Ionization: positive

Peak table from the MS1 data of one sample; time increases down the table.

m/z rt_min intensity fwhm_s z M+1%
364.063 0.83 6.8e3 9 - -
261.057 0.84 2.7e4 5 1 9
412.982 0.84 4.9e3 7 - -
113.035 0.84 3.5e4 6 - -
171.536 0.84 2.2e4 6 2 15
313.051 0.84 1.5e4 6 1 23
264.051 0.84 9.6e3 5 2 21
347.038 0.84 8.4e3 6 - -
192.008 0.84 8.3e3 6 - -
210.019 0.84 7.1e3 6 - -
196.987 0.84 6.9e3 6 - -
162.529 0.85 1.5e4 6 2 12
401.048 0.85 5.8e3 2 - -
464.096 0.85 8.0e3 3 1 18
156.981 0.85 4.9e3 4 - -
283.024 0.86 9.6e3 6 - -
121.065 0.86 6.9e3 4 - -
95.049 0.87 2.9e4 4 1 6
91.054 0.87 2.8e4 4 1 7
204.062 0.87 8.9e3 4 - -
118.066 0.87 8.1e3 3 - -
148.045 0.87 5.6e3 3 - -
220.026 0.87 5.0e3 7 - -
241.156 0.87 4.5e3 5 - -
266.033 0.87 2.4e4 4 - -
317.999 0.88 7.9e3 4 - -
236.073 0.90 1.5e4 3 - -
230.187 0.90 7.1e3 7 - -
279.092 0.92 8.5e3 17 - -
132.102 0.93 2.4e4 3 1 9
216.053 0.93 2.0e4 3 - -
86.097 0.93 2.0e4 3 1 7
273.955 0.96 8.6e3 13 - -
118.122 0.97 5.4e3 5 - -
241.156 0.97 4.8e3 3 - -
176.038 0.98 5.6e3 3 - -
346.033 0.98 5.0e3 3 - -
347.149 1.00 1.2e4 3 1 20
432.238 1.00 1.0e4 3 1 19
234.065 1.00 8.8e3 4 - -
233.046 1.00 6.7e3 3 - -
470.183 1.00 6.5e3 3 1 25
399.115 1.00 6.2e3 3 - -
275.090 1.00 6.0e3 2 - -
86.097 1.01 3.1e4 2 1 6
301.143 1.01 1.3e4 3 - -
319.153 1.01 1.0e4 2 1 15
300.006 1.01 7.1e3 4 - -
200.076 1.01 6.7e3 3 - -
268.020 1.01 5.1e3 2 - -
316.054 1.02 4.0e4 1 - -
241.980 1.02 3.8e4 2 - -
88.953 1.02 2.8e4 2 - -
77.039 1.02 1.9e4 1 - -
276.067 1.02 1.4e4 2 - -
91.053 1.02 1.1e4 2 - -
231.909 1.02 1.0e4 1 - -
259.991 1.02 8.7e3 2 - -
88.025 1.02 6.7e3 1 - -
653.102 1.03 4.9e3 6 1 33
635.134 1.04 1.9e4 5 1 26
673.081 1.04 5.1e3 6 - -
327.056 1.05 2.5e4 6 2 22
353.016 1.05 8.6e3 7 2 37
269.566 1.05 7.4e3 3 2 24
202.373 1.05 4.6e3 6 3 33
318.068 1.05 2.5e4 4 2 37
130.050 1.05 2.4e4 4 - -
355.074 1.05 2.2e4 4 - -
298.571 1.05 2.0e4 4 2 26
337.042 1.05 1.9e4 5 2 43
538.125 1.05 1.5e4 4 1 21
275.569 1.05 1.4e4 5 - -
307.400 1.05 1.3e4 3 - -
217.707 1.05 1.1e4 3 - -
334.043 1.05 1.0e4 5 2 28
319.067 1.05 8.9e3 4 2 28
409.084 1.05 8.2e3 4 1 18
412.987 1.05 6.2e3 6 2 30
689.051 1.05 6.0e3 5 1 31
394.013 1.05 6.0e3 5 - -
242.562 1.05 5.9e3 5 - -
217.710 1.06 9.9e3 5 - -
338.041 1.06 7.2e3 6 2 30
127.050 1.08 7.5e3 3 - -
189.007 1.11 1.1e4 3 - -
236.070 1.12 2.3e4 20 - -
241.156 1.12 4.5e3 2 - -
271.154 1.13 7.0e3 8 1 7
291.102 1.14 5.7e3 6 - -
218.977 1.15 4.5e3 13 - -
220.026 1.16 5.8e3 3 - -
311.125 1.17 5.1e3 5 - -
236.073 1.18 2.5e4 10 - -
276.143 1.18 6.1e3 5 - -
251.065 1.19 4.6e3 5 - -
141.960 1.19 3.1e4 77 - -
257.975 1.20 6.4e3 5 - -
220.023 1.21 5.7e3 2 - -
158.962 1.23 7.6e3 24 - -
136.062 1.26 3.9e4 5 - -
290.086 1.26 2.2e4 5 1 13
348.069 1.28 4.5e3 6 - -
257.979 1.29 6.6e3 5 - -
139.987 1.29 5.1e3 73 - -
110.009 1.30 3.4e4 72 - -
218.148 1.31 1.2e4 3 - -
218.151 1.32 1.3e4 48 1 13
112.006 1.35 5.1e3 74 - -
220.023 1.36 5.7e3 6 - -
279.092 1.36 6.3e3 10 - -
218.977 1.37 4.9e3 8 - -
272.936 1.37 4.8e3 2 - -
257.975 1.38 6.5e3 6 1 27
272.933 1.38 4.7e3 5 - -
220.026 1.38 5.9e3 3 - -
176.555 1.38 4.9e3 64 - -
279.096 1.39 6.7e3 6 - -
185.115 1.39 5.4e3 2 - -
185.023 1.40 6.9e3 30 - -
231.910 1.40 5.3e3 3 - -
272.936 1.44 5.4e3 5 - -
279.092 1.45 6.0e3 6 - -
220.026 1.46 5.3e3 2 - -
309.042 1.46 5.9e3 7 - -
322.055 1.47 6.7e3 7 - -
306.081 1.47 1.7e4 6 - -
284.099 1.47 9.8e3 4 1 16
159.028 1.48 1.0e4 7 - -
371.051 1.48 4.7e3 5 1 23
559.150 1.48 2.2e4 4 1 23
371.047 1.48 4.7e3 5 - -
220.999 1.49 9.9e3 7 - -
353.040 1.49 1.2e4 6 - -
241.980 1.52 4.1e4 2 - -
316.054 1.52 3.8e4 1 - -
141.001 1.52 2.4e4 2 - -
77.038 1.52 1.8e4 2 - -
198.940 1.52 1.7e4 1 - -
318.877 1.52 1.2e4 4 - -
188.918 1.52 1.2e4 1 - -
350.835 1.52 1.1e4 2 - -
231.907 1.52 1.1e4 23 - -
100.111 1.52 1.0e4 1 - -
280.093 1.52 5.3e3 2 - -
428.000 1.52 5.0e3 2 - -
182.985 1.53 4.6e3 59 - -
218.977 1.53 4.9e3 3 - -
158.027 1.55 2.8e4 169 - -
220.026 1.55 6.3e3 4 - -
111.010 1.55 5.2e3 75 - -
272.933 1.56 5.2e3 5 - -
185.115 1.57 6.2e3 3 - -
236.073 1.58 3.0e4 19 - -
218.974 1.59 4.7e3 3 - -
130.967 1.60 1.5e4 77 - -
218.977 1.62 4.7e3 4 - -
185.115 1.64 6.1e3 3 - -
195.965 1.66 5.4e3 6 - -
173.078 1.67 3.2e4 5 - -
257.975 1.67 7.2e3 9 - -
290.945 1.69 1.0e4 41 - -
272.933 1.69 5.0e3 3 - -
128.019 1.70 2.4e4 53 - -
203.034 1.71 1.0e4 50 - -
195.963 1.72 5.3e3 9 - -
130.016 1.72 4.6e3 10 - -
160.987 1.73 1.6e4 52 - -
187.057 1.73 6.9e3 50 - -
162.007 1.74 4.8e3 51 - -
118.123 1.74 1.0e4 49 1 9
257.975 1.74 7.5e3 3 - -
273.955 1.75 1.4e4 50 - -
255.942 1.76 8.9e3 3 - -
220.023 1.76 7.9e3 20 - -
291.050 1.77 1.2e4 4 - -
293.073 1.77 1.1e4 4 1 14
79.019 1.77 7.9e3 51 - -
159.029 1.77 7.1e3 1 - -
375.112 1.77 6.8e3 4 - -
218.977 1.77 4.8e3 7 - -
137.046 1.78 2.3e4 4 - -
275.077 1.78 1.8e4 4 - -
134.117 1.78 1.4e4 8 - -
309.167 1.79 1.8e4 3 2 29
328.140 1.79 1.2e4 3 2 28
429.243 1.79 5.1e3 2 - -
181.072 1.79 1.0e4 3 - -
290.945 1.80 8.6e3 6 - -
158.962 1.81 6.9e3 9 - -
218.974 1.81 4.7e3 7 - -
126.991 1.82 4.5e3 45 - -
323.674 1.82 8.4e3 2 2 31
412.254 1.82 4.8e3 3 1 34
192.066 1.84 9.0e3 3 - -
246.206 1.84 5.1e3 3 - -
146.060 1.84 5.0e3 3 - -
209.092 1.84 4.8e3 3 - -
167.013 1.85 1.1e4 50 - -
176.556 1.85 4.7e3 7 - -
299.154 1.85 4.0e4 3 - -
321.108 1.85 1.3e4 2 2 30
603.261 1.85 1.1e4 3 1 28
456.170 1.86 3.0e4 2 1 19
300.153 1.86 6.8e3 2 - -
280.674 1.87 2.8e4 2 2 28
271.670 1.87 1.6e4 2 - -
560.338 1.87 9.4e3 3 1 23
299.646 1.87 8.4e3 3 - -
334.520 1.87 5.7e3 3 - -
397.011 1.87 4.5e3 2 2 33
346.036 1.87 2.3e4 2 2 26
355.039 1.87 2.0e4 2 2 23
542.067 1.87 1.9e4 2 1 16
327.058 1.87 1.7e4 2 2 25
653.109 1.87 1.3e4 2 1 23
630.082 1.87 1.1e4 2 - -
338.050 1.87 6.9e3 2 2 33
388.007 1.87 6.8e3 2 2 33
153.041 1.88 2.4e4 2 - -
354.030 1.88 1.4e4 1 - -
669.107 1.88 9.0e3 2 - -
307.064 1.88 8.7e3 2 - -
413.205 1.88 6.4e3 3 - -
124.086 1.88 4.6e3 5 - -
574.126 1.88 4.5e3 2 - -
498.553 1.89 1.2e4 2 2 44
263.068 1.89 2.5e4 3 - -
479.580 1.89 2.0e4 2 2 44
493.291 1.89 4.7e3 2 - -
310.175 1.90 1.4e4 7 1 18
291.101 1.90 8.6e3 2 1 15
486.284 1.90 7.0e3 2 2 55
654.092 1.90 2.2e4 2 1 19
302.003 1.90 9.3e3 3 - -
245.058 1.90 7.3e3 2 - -
120.870 1.90 6.7e3 2 - -
692.041 1.90 5.6e3 2 1 30
120.338 1.91 3.7e4 2 - -
149.061 1.91 3.3e4 3 1 10
369.112 1.91 2.3e4 2 1 21
91.054 1.91 2.1e4 2 1 8
102.047 1.91 2.0e4 2 - -
119.073 1.91 1.7e4 2 - -
131.049 1.91 1.4e4 1 - -
267.029 1.91 1.3e4 2 1 11
93.070 1.91 1.2e4 2 - -
77.039 1.91 1.0e4 2 - -
333.990 1.91 9.8e3 3 - -
204.034 1.91 9.7e3 3 - -
188.067 1.91 9.5e3 3 - -
247.128 1.91 8.9e3 2 - -
234.062 1.91 7.7e3 2 - -
117.058 1.91 5.4e3 2 - -
453.066 1.91 5.1e3 2 - -
391.096 1.91 4.7e3 2 - -
210.051 1.91 4.7e3 3 - -
279.092 1.91 9.4e3 15 - -
439.596 1.92 2.0e4 2 - -
550.118 1.92 1.4e4 2 1 20
491.585 1.92 8.6e3 2 2 34
281.113 1.92 8.4e3 2 - -
294.536 1.92 6.8e3 2 - -
589.138 1.92 2.5e4 2 1 20
458.571 1.92 1.1e4 2 - -
314.045 1.92 8.7e3 2 2 32
266.077 1.92 4.9e3 2 - -
438.089 1.92 4.8e3 2 - -
510.561 1.92 4.5e3 3 2 48
152.057 1.93 3.7e4 5 - -
306.052 1.93 3.0e4 2 2 21
573.144 1.93 2.8e4 2 1 24
112.050 1.93 2.7e4 2 - -
462.102 1.93 2.2e4 2 1 17
315.055 1.93 8.8e3 2 - -
476.035 1.93 8.3e3 2 - -
287.079 1.93 7.4e3 1 - -
414.271 1.93 6.3e3 3 - -
330.059 1.93 4.9e3 5 - -
367.151 1.93 1.8e4 2 1 15
336.071 1.93 1.3e4 2 - -
440.595 1.93 4.9e3 3 - -
207.640 1.94 7.2e3 2 - -
244.165 1.94 6.0e3 3 - -
343.235 1.94 4.6e3 1 - -
472.279 1.94 7.1e3 2 - -
467.060 1.94 5.6e3 3 2 42
441.217 1.94 5.4e3 2 2 57
440.964 1.94 5.2e3 2 - -
459.600 1.95 1.4e4 1 - -
285.169 1.95 6.4e3 2 - -
612.607 1.95 4.7e3 3 - -
448.086 1.95 4.6e3 3 2 35
401.213 1.95 4.5e3 2 - -
319.389 1.95 4.4e3 2 - -
478.575 1.96 7.8e3 2 - -
314.052 1.96 5.8e3 2 - -
471.605 1.96 5.3e3 2 - -
323.070 1.96 4.5e3 2 - -
240.102 1.96 1.0e4 2 - -
451.600 1.96 9.9e3 2 - -
470.574 1.96 6.2e3 2 - -
447.547 1.96 4.8e3 2 - -
250.093 1.97 2.7e4 2 - -
263.596 1.97 2.7e4 2 2 24
136.062 1.97 2.1e4 4 - -
459.062 1.97 8.6e3 3 - -
593.101 1.97 4.9e3 4 - -
306.543 1.97 3.7e4 2 2 20
315.547 1.97 1.5e4 2 - -
612.076 1.97 1.1e4 3 - -
298.553 1.97 5.3e3 2 - -
342.165 1.97 5.1e3 2 - -
880.149 1.97 5.0e3 2 1 34
346.967 1.97 4.9e3 2 2 42
176.067 1.97 4.5e3 2 - -
590.123 1.98 2.3e4 2 1 20
299.080 1.98 1.2e4 2 2 32
314.538 1.98 8.7e3 1 - -
479.065 1.98 8.7e3 2 2 39
471.073 1.98 8.0e3 3 - -
552.733 1.98 5.4e3 2 - -
321.152 1.98 4.8e3 3 - -
452.095 1.98 1.2e4 2 2 37
460.092 1.98 1.2e4 2 2 33
408.223 1.98 8.4e3 2 2 44
305.088 1.98 7.7e3 2 - -
328.699 1.98 7.2e3 2 - -
430.204 1.98 5.7e3 2 - -
509.218 1.98 4.5e3 1 2 51
387.220 1.99 5.8e3 1 - -
430.737 1.99 6.6e3 3 2 48
370.205 1.99 5.0e3 3 3 56
258.482 1.99 4.7e3 2 - -
546.806 2.01 1.8e4 2 2 59
377.524 2.01 9.2e3 2 3 56
381.700 2.01 1.2e4 2 1 14
241.980 2.02 3.7e4 3 - -
88.952 2.02 2.4e4 1 - -
198.939 2.02 1.5e4 1 - -
100.112 2.02 9.2e3 2 - -
231.907 2.02 8.1e3 10 - -
350.833 2.02 7.8e3 2 - -
77.037 2.02 7.4e3 2 - -
337.201 2.02 5.8e3 1 - -
101.950 2.02 4.7e3 18 - -
374.876 2.02 7.4e3 2 3 75
218.977 2.02 5.1e3 13 - -
185.023 2.03 7.7e3 19 - -
315.676 2.03 6.6e3 2 - -
202.013 2.03 5.5e3 79 - -
255.598 2.05 9.8e3 2 2 23
154.990 2.05 6.7e3 156 - -
273.058 2.06 1.3e4 2 - -
137.046 2.06 1.0e4 2 - -
257.975 2.06 6.5e3 5 - -
400.211 2.06 4.6e3 2 2 39
311.125 2.06 4.9e3 4 - -
495.260 2.07 4.6e3 2 2 53
197.067 2.07 2.0e4 2 1 8
295.129 2.07 6.9e3 2 - -
360.202 2.08 1.7e4 2 3 53
395.907 2.08 5.5e3 3 - -
513.096 2.08 9.0e3 2 1 23
118.122 2.08 5.9e3 22 - -
417.714 2.09 5.1e3 2 - -
329.133 2.09 7.3e3 2 - -
221.656 2.10 6.3e3 2 - -
320.856 2.10 6.3e3 2 3 55
176.554 2.10 5.3e3 13 - -
242.100 2.11 8.7e3 2 - -
481.243 2.11 8.4e3 2 2 54
557.327 2.11 5.4e3 2 1 27
220.117 2.11 2.3e4 2 1 9
195.123 2.11 6.1e3 2 - -
233.077 2.11 4.9e3 3 - -
424.717 2.12 5.2e3 3 - -
152.070 2.13 7.3e3 2 - -
236.070 2.13 6.6e3 8 - -
319.130 2.13 1.4e4 3 1 16
422.065 2.13 4.5e3 2 - -
310.175 2.14 5.1e3 2 1 21
406.094 2.14 4.7e3 2 - -
468.068 2.14 4.7e3 2 - -
300.690 2.14 4.6e3 2 2 42
240.159 2.15 2.7e4 2 1 11
222.150 2.15 2.0e4 2 - -
148.075 2.15 8.2e3 2 - -
234.078 2.15 7.2e3 2 - -
174.149 2.15 5.6e3 2 - -
231.907 2.15 4.8e3 5 - -
450.265 2.15 4.8e3 2 1 29
272.933 2.16 6.1e3 5 - -
442.231 2.16 5.7e3 3 - -
247.128 2.16 5.4e3 2 - -
431.530 2.16 1.3e4 1 3 61
635.803 2.16 9.7e3 2 - -
365.725 2.17 6.4e3 2 - -
159.071 2.18 3.2e4 2 - -
117.048 2.18 1.7e4 2 - -
